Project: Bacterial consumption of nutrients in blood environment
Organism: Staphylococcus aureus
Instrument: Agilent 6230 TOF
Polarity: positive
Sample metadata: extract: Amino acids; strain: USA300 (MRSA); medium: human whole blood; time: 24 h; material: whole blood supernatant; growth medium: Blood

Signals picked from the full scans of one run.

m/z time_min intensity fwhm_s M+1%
159.114 5.23 2.4e5 7 -
176.131 5.23 1.0e5 6 -
72.081 5.23 8.9e4 7 -
138.091 5.23 6.0e4 21 -
227.128 5.25 4.9e5 7 11
306.196 5.25 2.8e5 5 20
104.070 5.25 1.8e5 7 -
269.129 5.25 1.7e5 7 -
285.104 5.25 6.6e4 7 -
145.098 5.25 6.2e4 6 -
186.223 5.25 5.0e4 15 -
415.046 5.25 5.0e4 195 24
471.109 5.25 4.7e4 195 -
155.093 5.25 4.5e4 7 -
130.159 5.26 2.5e6 8 9
171.150 5.26 1.9e5 7 -
171.183 5.26 1.8e5 5 -
382.190 5.26 9.5e4 4 -
156.140 5.26 6.2e4 6 -
725.556 5.26 5.6e4 10 41
90.055 5.26 5.2e4 7 -
161.096 5.26 4.0e4 5 -
173.118 5.28 8.3e5 4 9
60.056 5.28 4.0e5 6 -
152.023 5.28 1.7e5 6 7
245.139 5.28 1.0e5 6 -
265.085 5.28 5.9e4 4 -
208.158 5.28 4.6e4 4 -
144.983 5.28 4.4e4 8 -
249.111 5.30 1.0e6 5 11
136.050 5.30 9.4e5 6 6
114.066 5.30 8.1e5 8 6
177.077 5.30 3.9e5 6 7
243.220 5.30 2.5e5 5 16
172.119 5.30 1.2e5 8 -
362.170 5.30 1.2e5 4 -
154.060 5.30 9.5e4 6 -
243.158 5.30 8.6e4 5 -
130.098 5.30 7.1e4 6 -
289.052 5.30 6.8e4 5 -
267.122 5.30 6.2e4 5 -
214.135 5.30 5.5e4 6 -
199.126 5.30 5.1e4 5 -
229.141 5.30 4.1e4 6 -
187.158 5.31 1.3e6 6 11
165.139 5.31 8.2e4 6 -
151.126 5.31 8.1e4 7 -
224.178 5.31 4.5e4 5 -
115.123 5.33 5.8e5 12 -
116.123 5.33 4.8e4 111 -
183.164 5.33 4.0e4 8 -
74.097 5.35 9.2e6 11 5
150.129 5.35 2.0e5 7 -
218.082 5.35 4.8e4 7 -
102.128 5.38 2.1e5 29 8
122.092 5.41 7.7e5 6 8
87.092 5.45 3.9e4 27 -
146.071 5.46 2.0e5 208 9
566.892 5.48 5.6e4 82 11
634.878 5.48 5.1e4 79 -
906.825 5.48 3.8e4 76 -
838.838 5.51 4.6e4 79 16
770.852 5.51 4.4e4 79 14
498.905 5.53 6.5e4 81 -
132.076 5.56 4.2e4 24 -
702.865 5.58 5.2e4 80 -
430.918 5.63 7.7e4 83 -
546.356 5.65 3.2e5 14 30
614.343 5.65 8.7e4 14 32
199.993 5.65 6.8e4 112 7
566.325 5.65 5.5e4 14 33
362.930 5.68 9.4e4 84 7
544.340 5.73 1.7e5 14 30
612.327 5.73 4.4e4 14 34
226.954 5.78 2.0e5 84 -
542.325 5.83 1.6e5 14 30
610.312 5.85 4.5e4 15 33
586.312 5.90 2.5e5 15 28
496.343 5.90 9.0e4 15 28
518.326 5.91 9.1e5 15 28
654.299 5.91 9.4e4 15 29
722.286 5.91 4.6e4 15 34
294.943 5.96 9.2e4 85 -
566.325 6.03 6.0e4 12 34
546.357 6.05 3.3e5 12 31
614.343 6.05 9.1e4 12 30
612.327 6.13 4.8e4 13 34
544.341 6.15 1.8e5 13 28
173.032 6.15 1.6e5 162 -
542.325 6.25 1.8e5 12 29
158.966 6.25 1.2e5 123 -
610.312 6.25 5.2e4 12 31
104.107 6.30 4.9e6 58 8
518.326 6.33 1.0e6 13 28
586.312 6.33 2.8e5 14 29
654.299 6.33 1.0e5 14 30
496.343 6.33 9.8e4 13 30
722.285 6.33 5.3e4 12 32
60.074 6.40 4.8e4 50 -
149.020 6.51 1.0e5 176 -
90.977 6.53 3.2e5 167 2
190.048 6.53 1.6e5 161 -
701.496 6.55 6.3e5 15 41
132.004 6.55 2.2e5 176 5
173.075 6.55 5.8e4 74 8
769.482 6.56 6.8e4 15 42
132.076 6.61 5.9e4 28 -
310.918 6.93 3.9e4 108 -
701.496 7.00 6.0e5 14 42
717.469 7.00 1.9e5 13 42
769.482 7.01 6.6e4 15 43
242.930 7.13 6.8e4 117 -
174.942 7.63 5.9e4 128 -
174.945 7.93 5.9e4 21 -
141.118 8.00 8.2e4 124 9
139.078 8.03 5.3e5 21 -
141.119 8.03 8.0e4 21 -
156.048 8.03 6.5e4 21 18
180.106 8.08 1.1e5 15 -
162.083 8.10 5.1e4 12 -
164.999 8.13 5.6e4 21 -
190.919 8.13 4.1e4 15 -
258.908 8.13 3.8e4 21 -
163.091 8.18 2.0e5 21 -
122.929 8.18 1.1e5 12 -
106.953 8.21 1.6e5 181 -
164.997 8.26 5.6e4 187 7
147.981 8.41 1.2e5 185 -
553.374 8.53 6.9e4 96 36
163.093 8.54 2.1e5 15 -
141.121 8.54 6.5e4 15 -
173.039 8.54 6.4e4 15 -
189.062 8.54 4.7e4 15 -
190.921 8.54 4.1e4 15 -
82.034 8.58 4.3e4 217 -
123.068 8.59 1.5e5 15 -
138.040 8.64 4.1e5 15 -
99.010 8.64 1.2e5 15 -
80.998 8.64 6.2e4 15 -
82.038 8.64 4.2e4 15 -
121.057 8.69 4.8e5 15 -
131.169 8.69 1.2e5 15 -
140.083 8.69 4.4e4 15 -
353.233 8.69 3.9e4 15 -
176.017 8.78 4.7e4 14 9
371.253 8.79 9.1e4 15 22
156.049 8.81 1.1e5 14 18
483.321 8.84 9.2e4 17 59
491.301 8.91 2.3e5 21 57
399.121 8.91 1.3e5 21 -
190.910 8.91 5.9e4 21 -
254.160 8.96 6.2e5 21 15
141.110 8.96 5.7e4 21 -
254.170 8.98 6.0e5 98 16
190.919 8.99 5.9e4 125 -
189.050 9.01 4.7e4 21 -
162.085 9.03 5.3e4 53 -
274.883 9.03 4.2e4 64 -
60.082 9.03 4.0e4 12 -
101.067 9.06 2.2e5 21 -
274.872 9.06 4.2e4 21 -
121.045 9.11 5.1e5 21 -
122.920 9.11 3.0e5 21 -
60.074 9.11 3.8e4 18 -
122.931 9.13 3.0e5 60 2
399.129 9.14 1.3e5 249 -
81.984 9.16 2.5e5 21 6
155.044 9.16 2.0e5 21 -
98.999 9.16 1.7e5 21 -
367.238 9.16 1.0e5 21 -
206.884 9.16 5.0e4 21 -
124.929 9.18 4.7e4 60 -
491.310 9.24 2.7e5 16 59
206.896 9.24 5.1e4 53 -
943.634 9.26 8.1e4 13 59
533.293 9.26 5.4e4 16 60
140.036 9.26 4.7e4 179 -
121.045 9.31 5.9e5 24 -
367.238 9.31 1.0e5 24 29
206.884 9.31 4.6e4 24 -
162.074 9.31 4.5e4 24 -
130.156 9.33 1.3e6 24 10
101.067 9.33 2.1e5 24 -
190.910 9.33 5.2e4 24 -
140.027 9.33 5.0e4 24 -
162.107 9.33 4.3e4 15 -
123.010 9.33 3.8e4 24 -
79.994 9.34 3.3e6 199 3
98.012 9.34 8.1e4 190 -
99.007 9.36 1.7e5 198 -
106.946 9.38 1.0e5 24 -
162.117 9.39 4.6e4 20 -
162.086 9.41 5.9e4 22 -
121.012 9.43 4.3e5 24 6
80.989 9.43 9.2e4 24 -
189.050 9.43 5.0e4 24 -
138.037 9.44 6.1e5 233 6
155.053 9.44 2.0e5 190 12
97.009 9.46 2.2e6 201 -
81.992 9.46 2.5e5 198 -
